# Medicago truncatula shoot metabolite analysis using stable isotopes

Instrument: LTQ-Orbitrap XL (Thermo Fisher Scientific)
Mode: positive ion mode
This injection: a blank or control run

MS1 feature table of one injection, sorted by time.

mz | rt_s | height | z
432.260 | 2501 | 1.7e4 | -
846.550 | 2501 | 1.4e4 | -
769.501 | 2501 | 1.1e4 | -
735.428 | 2501 | 9.1e3 | -
356.218 | 2503 | 2.7e4 | 2
580.370 | 2503 | 2.2e4 | -
434.276 | 2503 | 1.3e4 | -
188.628 | 2503 | 1.2e4 | -
871.605 | 2503 | 1.2e4 | -
345.152 | 2503 | 1.2e4 | -
490.302 | 2503 | 1.2e4 | -
785.655 | 2503 | 9.9e3 | -
761.646 | 2503 | 9.6e3 | -
213.149 | 2503 | 9.3e3 | -
109.101 | 2503 | 9.0e3 | -
850.545 | 2505 | 2.9e4 | -
699.488 | 2505 | 2.6e4 | -
772.652 | 2505 | 1.2e4 | -
279.127 | 2505 | 1.2e4 | -
607.361 | 2505 | 9.0e3 | -
405.752 | 2505 | 8.8e3 | -
437.746 | 2507 | 2.6e4 | -
476.286 | 2507 | 1.9e4 | -
200.316 | 2507 | 1.7e4 | -
838.543 | 2507 | 1.4e4 | -
613.320 | 2507 | 1.3e4 | -
197.081 | 2507 | 1.3e4 | -
539.283 | 2507 | 1.2e4 | -
855.501 | 2507 | 1.2e4 | -
585.289 | 2507 | 1.1e4 | -
188.643 | 2507 | 1.0e4 | -
593.382 | 2507 | 1.0e4 | -
378.241 | 2507 | 9.5e3 | -
329.196 | 2507 | 9.4e3 | -
621.377 | 2509 | 2.1e4 | 1
852.761 | 2509 | 1.4e4 | -
219.648 | 2509 | 1.3e4 | -
634.381 | 2509 | 1.2e4 | -
107.967 | 2509 | 1.2e4 | -
427.231 | 2509 | 1.0e4 | -
